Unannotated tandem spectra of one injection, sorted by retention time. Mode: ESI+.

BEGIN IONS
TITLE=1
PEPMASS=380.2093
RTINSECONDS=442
130.999 61
132.994 26
140.982 32
151.008 42
161.013 31
167.008 31
169.034 25
174.991 56
185.005 31
187.007 41
189.003 84
199.001 50
203.022 50
337.167 64
339.183 91
341.178 45
357.189 100
359.192 29
END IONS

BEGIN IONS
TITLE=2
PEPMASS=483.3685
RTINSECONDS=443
79.052 8
95.084 8
97.100 17
98.103 6
99.117 6
109.099 10
123.083 5
125.096 19
171.105 9
189.109 19
209.125 6
217.140 10
227.125 27
228.136 5
239.237 10
303.005 5
481.347 36
483.370 100
END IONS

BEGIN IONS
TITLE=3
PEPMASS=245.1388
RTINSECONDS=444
83.088 22
97.103 14
107.089 26
124.085 26
125.098 64
127.099 11
135.993 12
153.084 18
168.854 11
171.098 17
189.114 37
190.209 19
199.943 12
202.898 12
221.147 18
229.907 22
245.141 100
END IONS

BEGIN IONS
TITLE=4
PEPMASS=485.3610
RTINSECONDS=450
80.053 2
83.086 2
95.083 3
97.103 2
116.017 2
133.089 2
163.118 2
189.111 5
196.121 2
219.117 2
227.129 2
289.128 2
343.158 2
399.224 2
432.165 2
464.350 2
483.370 15
485.363 100
END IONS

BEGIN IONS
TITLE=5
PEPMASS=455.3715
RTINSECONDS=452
81.069 26
83.085 36
95.085 17
97.101 22
133.100 22
161.136 19
191.140 18
206.028 18
229.202 19
237.160 23
355.311 16
395.348 34
413.385 23
415.321 17
427.363 18
437.341 23
452.327 19
455.371 100
END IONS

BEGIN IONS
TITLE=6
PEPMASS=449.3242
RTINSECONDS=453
91.054 10
108.080 8
136.106 7
157.100 9
171.144 7
181.160 8
189.123 7
203.104 9
221.228 9
239.167 8
264.999 7
297.169 7
297.269 7
349.203 12
386.220 11
411.246 9
428.313 8
449.324 100
END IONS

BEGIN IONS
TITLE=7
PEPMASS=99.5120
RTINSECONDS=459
76.930 2
78.999 20
79.994 7
83.938 5
83.994 11
84.949 5
86.943 7
87.906 6
88.004 100
89.007 9
97.010 99
97.063 2
98.005 32
END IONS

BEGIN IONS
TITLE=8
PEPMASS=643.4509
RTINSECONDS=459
107.083 55
111.080 59
123.114 63
125.099 51
147.078 53
147.118 52
159.114 81
161.139 93
193.122 66
199.096 51
204.113 50
207.140 61
369.192 57
385.174 55
387.197 53
470.367 63
487.372 54
641.447 100
END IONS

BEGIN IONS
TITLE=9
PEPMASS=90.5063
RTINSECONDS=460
78.995 15
84.945 12
88.004 100
END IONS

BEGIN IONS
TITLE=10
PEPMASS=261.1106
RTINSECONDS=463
116.972 21
121.099 14
127.113 7
185.132 6
192.871 7
225.899 9
233.903 10
235.914 11
237.024 10
244.883 14
246.900 16
261.111 100
END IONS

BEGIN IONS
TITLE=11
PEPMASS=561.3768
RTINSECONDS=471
111.113 8
130.057 7
155.030 10
161.096 7
235.129 7
249.108 10
265.145 7
282.281 12
309.327 7
310.312 29
311.312 10
327.338 8
473.864 7
495.151 8
540.407 8
559.349 12
559.394 13
561.375 100
END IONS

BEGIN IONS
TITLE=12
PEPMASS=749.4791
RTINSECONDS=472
111.043 8
163.110 8
206.013 6
213.174 7
249.159 8
267.127 13
305.140 8
365.133 8
417.233 10
493.231 7
505.349 8
561.377 8
745.848 7
746.549 8
746.613 6
747.469 10
747.545 11
749.482 100
END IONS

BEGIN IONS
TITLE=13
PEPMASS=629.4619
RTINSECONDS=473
83.084 45
97.101 50
117.069 30
189.113 36
209.017 31
223.060 76
225.043 37
227.129 31
234.136 32
299.061 50
313.274 39
355.068 100
356.069 29
371.105 85
626.481 36
627.395 43
627.451 30
629.464 79
END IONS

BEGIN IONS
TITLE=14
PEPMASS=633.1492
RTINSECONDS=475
79.053 11
107.083 12
109.102 8
131.087 11
167.083 9
223.070 10
225.045 22
267.003 11
281.050 8
301.064 14
319.200 11
360.762 9
384.255 10
447.129 11
630.519 10
631.444 20
631.512 18
633.148 100
END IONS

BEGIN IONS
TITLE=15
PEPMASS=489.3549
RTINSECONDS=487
101.060 5
143.083 6
146.062 5
148.121 6
163.069 5
177.140 5
183.120 5
189.089 5
233.063 5
233.116 100
234.123 6
235.122 12
251.126 16
261.010 5
372.910 5
485.391 6
487.347 11
489.358 75
END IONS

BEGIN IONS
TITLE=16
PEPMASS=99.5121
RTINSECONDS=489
78.998 38
88.003 71
88.984 7
89.002 21
96.979 6
97.009 100
END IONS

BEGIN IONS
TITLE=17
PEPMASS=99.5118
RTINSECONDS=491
78.998 10
83.996 4
88.005 61
89.001 11
89.063 3
90.000 4
96.012 5
97.009 100
98.006 32
END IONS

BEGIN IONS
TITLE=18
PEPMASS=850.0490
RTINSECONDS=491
175.988 6
185.948 4
227.927 8
245.935 10
246.919 6
247.929 5
248.917 5
299.936 4
319.934 5
451.954 7
563.957 5
655.973 4
675.984 12
807.860 4
807.934 7
808.003 100
809.010 10
850.045 11
END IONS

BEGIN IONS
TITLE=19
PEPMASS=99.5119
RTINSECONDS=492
78.999 22
84.996 4
88.005 22
93.003 2
96.989 4
97.010 100
98.006 18
END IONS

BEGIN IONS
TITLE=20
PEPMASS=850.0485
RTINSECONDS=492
168.142 3
185.950 3
195.119 4
225.933 3
228.909 7
232.914 4
245.937 7
246.918 7
249.901 4
299.932 5
543.961 7
655.972 3
671.599 4
675.980 10
808.002 100
809.012 17
847.592 6
850.054 9
END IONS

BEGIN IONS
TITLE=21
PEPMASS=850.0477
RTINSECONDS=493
81.068 5
175.131 7
225.929 7
245.935 6
254.967 5
319.931 6
389.250 5
471.958 4
543.954 8
632.574 6
675.974 13
679.473 4
808.001 100
809.006 11
810.005 6
846.596 5
847.562 9
850.037 10
END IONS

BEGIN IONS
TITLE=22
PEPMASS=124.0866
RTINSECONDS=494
83.060 20
95.085 9
115.965 17
116.974 17
120.089 5
124.085 100
END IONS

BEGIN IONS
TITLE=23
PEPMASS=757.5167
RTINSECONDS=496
95.087 3
107.087 5
125.098 3
134.098 3
149.133 3
156.097 3
184.069 9
275.177 3
293.058 3
311.185 3
365.139 5
371.242 4
389.246 3
390.266 3
737.501 3
754.569 3
755.539 5
757.521 100
END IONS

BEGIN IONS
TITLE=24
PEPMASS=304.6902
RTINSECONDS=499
76.934 15
116.973 41
118.960 14
119.079 14
124.090 13
126.966 26
127.963 13
133.103 16
135.082 15
139.988 100
141.985 24
143.964 15
143.983 14
176.988 14
184.110 15
187.109 14
197.099 14
205.115 15
END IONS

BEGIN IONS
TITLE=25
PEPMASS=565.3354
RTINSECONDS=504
81.069 17
97.102 16
109.100 10
135.119 14
140.043 9
149.136 9
155.034 11
207.105 10
282.282 69
299.309 37
300.306 9
309.329 26
310.310 76
311.306 22
327.339 22
562.429 11
562.489 11
565.333 100
END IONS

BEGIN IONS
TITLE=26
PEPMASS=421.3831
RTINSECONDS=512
91.056 100
95.084 69
97.099 50
109.100 83
119.084 82
121.103 51
123.117 65
133.084 87
133.099 88
134.981 44
137.097 59
149.133 88
175.146 52
177.165 56
187.149 48
217.193 46
227.177 48
246.229 47
END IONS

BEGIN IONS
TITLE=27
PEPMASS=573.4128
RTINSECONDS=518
81.071 10
87.046 6
97.104 5
115.967 6
123.042 9
133.100 7
135.115 7
211.131 7
241.141 5
317.172 69
318.172 13
319.189 36
320.185 9
384.335 9
397.354 8
483.376 6
571.401 18
573.420 100
END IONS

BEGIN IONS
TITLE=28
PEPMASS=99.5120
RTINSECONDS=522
78.998 5
79.995 7
80.927 3
83.996 21
84.945 6
88.004 88
89.004 7
89.076 3
92.948 8
95.886 6
97.009 100
97.047 5
98.006 25
END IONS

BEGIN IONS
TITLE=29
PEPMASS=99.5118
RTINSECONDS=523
78.998 6
79.996 5
83.997 10
88.004 49
89.002 21
92.950 4
93.999 6
97.010 100
98.002 20
END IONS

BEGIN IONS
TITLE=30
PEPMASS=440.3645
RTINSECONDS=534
95.085 14
111.115 19
128.059 13
145.100 19
147.120 14
157.102 16
159.115 19
171.114 36
185.133 14
201.164 15
229.192 20
255.210 100
256.214 15
284.251 20
287.203 27
367.334 50
425.341 16
440.368 84
END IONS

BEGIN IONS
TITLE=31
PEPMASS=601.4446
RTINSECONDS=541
81.068 13
93.067 4
107.043 4
108.085 4
149.093 11
181.086 4
205.159 5
271.215 4
317.175 39
318.174 6
345.205 4
411.364 100
412.367 49
413.362 8
414.388 4
598.472 11
599.431 13
601.445 60
END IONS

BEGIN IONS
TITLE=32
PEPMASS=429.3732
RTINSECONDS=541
95.086 12
119.084 16
121.102 14
128.061 8
135.077 7
145.100 9
149.097 18
163.112 13
165.092 100
166.096 7
177.090 12
191.109 17
215.146 13
275.205 7
373.337 6
411.357 9
427.300 8
429.375 89
END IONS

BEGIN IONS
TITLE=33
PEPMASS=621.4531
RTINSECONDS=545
204.973 9
210.920 18
212.916 17
225.928 11
228.909 10
229.920 19
245.936 32
246.920 16
247.929 15
248.917 11
269.933 19
331.961 10
393.975 20
455.988 10
477.991 12
540.006 10
619.446 23
621.453 100
END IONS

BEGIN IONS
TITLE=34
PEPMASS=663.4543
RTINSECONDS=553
109.097 16
121.101 13
123.078 12
187.155 16
327.077 46
328.088 22
383.141 44
384.143 22
403.247 22
439.205 62
495.267 54
551.331 26
607.387 76
608.404 20
648.634 24
660.503 20
661.487 34
663.460 100
END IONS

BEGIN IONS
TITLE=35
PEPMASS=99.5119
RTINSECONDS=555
83.011 4
88.004 59
89.002 22
97.009 100
97.104 5
98.006 6
END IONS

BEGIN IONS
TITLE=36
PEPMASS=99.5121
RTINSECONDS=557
78.998 14
84.001 12
84.993 8
88.005 67
89.003 31
92.952 9
93.001 7
97.009 100
98.004 34
END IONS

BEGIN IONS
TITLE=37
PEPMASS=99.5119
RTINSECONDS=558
78.998 22
83.932 5
88.004 89
89.005 9
97.009 100
98.005 35
END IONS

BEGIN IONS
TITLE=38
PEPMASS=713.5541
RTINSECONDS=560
87.048 2
111.078 3
117.087 3
121.100 2
127.077 2
133.102 2
161.137 2
183.061 2
227.197 4
337.165 3
373.221 2
383.229 2
440.273 2
710.432 2
710.546 2
710.595 2
711.549 2
713.554 100
END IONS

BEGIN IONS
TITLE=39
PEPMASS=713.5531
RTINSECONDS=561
83.087 1
106.956 1
109.106 1
112.934 1
119.085 3
121.101 2
125.094 1
151.112 1
196.985 1
227.133 1
235.027 1
338.129 1
411.362 1
513.399 2
710.606 1
710.728 1
711.561 1
713.555 100
END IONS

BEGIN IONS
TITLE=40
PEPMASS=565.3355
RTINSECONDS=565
82.067 8
97.101 10
99.045 7
183.003 7
227.200 6
264.269 46
265.271 14
281.303 7
282.280 14
299.298 6
310.312 16
327.334 7
337.103 6
519.325 6
544.519 8
563.431 7
563.481 7
565.336 100
END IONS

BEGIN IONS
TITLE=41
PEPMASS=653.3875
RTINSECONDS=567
81.071 5
97.065 7
111.078 4
118.083 5
119.083 4
133.102 4
137.056 6
182.097 4
195.119 4
228.197 6
257.137 8
327.243 4
337.105 42
338.111 8
357.200 5
373.225 4
373.277 4
653.391 100
END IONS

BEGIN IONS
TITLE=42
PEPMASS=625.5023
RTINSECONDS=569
212.917 6
227.925 5
243.938 5
245.938 11
246.919 7
247.930 6
250.918 5
264.264 5
290.932 5
317.172 19
351.959 5
393.974 6
411.356 4
413.983 4
622.031 71
623.032 24
623.490 5
625.501 100
END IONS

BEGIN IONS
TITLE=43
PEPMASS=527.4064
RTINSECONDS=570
82.072 3
98.070 2
143.083 4
165.051 3
215.105 5
232.138 3
243.134 29
244.139 11
247.189 3
250.250 5
268.254 3
279.122 3
306.043 3
506.494 3
524.323 4
524.409 3
525.292 5
527.409 100
END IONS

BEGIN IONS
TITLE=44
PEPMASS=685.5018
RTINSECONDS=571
125.096 3
133.098 3
160.985 3
161.134 3
185.134 3
193.090 3
225.180 4
227.201 3
399.219 7
400.218 3
401.231 100
402.229 20
403.246 5
411.359 9
623.486 4
682.566 7
683.534 11
685.500 78
END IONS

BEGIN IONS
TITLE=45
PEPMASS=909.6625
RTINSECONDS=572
87.043 30
97.065 9
99.079 60
101.096 12
108.086 58
115.076 53
117.090 100
137.108 37
157.121 35
159.138 29
166.128 26
175.133 84
176.140 10
195.150 21
204.154 18
233.176 43
262.198 13
425.318 10
END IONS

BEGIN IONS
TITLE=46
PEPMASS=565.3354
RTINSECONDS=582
97.103 7
107.087 4
109.101 5
111.046 5
119.088 5
123.079 7
184.073 6
227.099 4
262.253 4
281.294 5
282.275 10
283.163 9
310.313 9
326.265 5
327.335 6
335.232 4
547.546 5
565.335 100
END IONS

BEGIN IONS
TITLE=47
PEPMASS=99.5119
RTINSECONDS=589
78.999 6
83.997 4
84.946 4
88.002 36
97.009 100
98.005 29
END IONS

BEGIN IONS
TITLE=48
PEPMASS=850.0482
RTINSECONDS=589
99.077 4
108.087 3
117.092 4
210.921 3
228.913 4
245.937 9
246.923 5
299.928 3
447.296 3
543.963 3
554.879 4
655.971 5
675.979 12
807.928 3
808.002 100
809.003 13
810.000 3
850.057 7
END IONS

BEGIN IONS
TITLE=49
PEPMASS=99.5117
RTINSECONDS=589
78.997 7
84.991 8
88.003 54
94.897 4
97.009 100
98.006 19
END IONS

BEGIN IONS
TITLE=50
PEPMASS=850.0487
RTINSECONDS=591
117.089 5
165.943 6
175.989 6
212.913 6
227.925 8
228.910 5
243.939 7
245.938 10
246.918 5
299.927 4
389.246 5
451.956 4
675.973 10
676.993 4
694.009 4
808.001 100
809.008 14
850.056 8
END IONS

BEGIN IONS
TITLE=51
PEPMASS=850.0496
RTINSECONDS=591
99.081 7
117.092 10
175.138 5
185.945 4
227.926 7
228.911 4
245.938 13
246.919 5
319.936 4
451.951 5
523.957 6
563.963 4
655.983 5
675.979 7
693.991 7
808.002 100
809.004 21
850.046 12
END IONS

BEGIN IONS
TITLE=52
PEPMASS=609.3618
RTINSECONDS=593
80.968 4
81.030 4
81.069 5
101.057 5
109.099 5
119.083 5
121.063 4
123.114 4
199.060 5
199.096 6
215.176 4
228.095 6
243.082 7
264.265 5
338.105 4
606.470 5
606.517 6
609.362 100
END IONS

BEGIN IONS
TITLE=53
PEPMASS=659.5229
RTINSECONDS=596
87.042 8
153.086 6
169.045 10
179.110 9
182.969 7
228.812 7
361.236 28
373.246 11
377.267 7
380.329 20
438.786 10
454.978 7
585.493 11
656.518 15
657.331 8
657.436 8
657.496 25
659.521 100
END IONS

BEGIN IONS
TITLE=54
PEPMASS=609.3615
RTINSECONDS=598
101.068 8
125.099 5
151.107 5
161.110 4
184.074 4
190.907 5
264.269 8
294.209 3
320.303 4
355.137 4
363.144 4
365.139 4
417.776 4
489.252 4
607.416 5
607.463 4
607.495 4
609.362 100
END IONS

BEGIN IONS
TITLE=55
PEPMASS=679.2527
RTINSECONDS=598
121.098 14
145.100 13
228.825 13
255.214 15
255.237 10
264.864 11
267.199 11
322.211 12
337.109 25
338.119 19
365.137 100
366.140 15
648.441 12
663.605 14
675.499 20
676.462 16
676.518 23
677.425 14
END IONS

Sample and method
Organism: Homo sapiens
Mass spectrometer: maXis
Preparation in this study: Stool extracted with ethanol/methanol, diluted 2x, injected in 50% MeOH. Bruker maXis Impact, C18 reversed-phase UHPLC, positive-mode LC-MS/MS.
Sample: extract: 90% EtOH; clinical group: born by C-section; material: stool; treatment: antibiotic use within <6 months
Dataset: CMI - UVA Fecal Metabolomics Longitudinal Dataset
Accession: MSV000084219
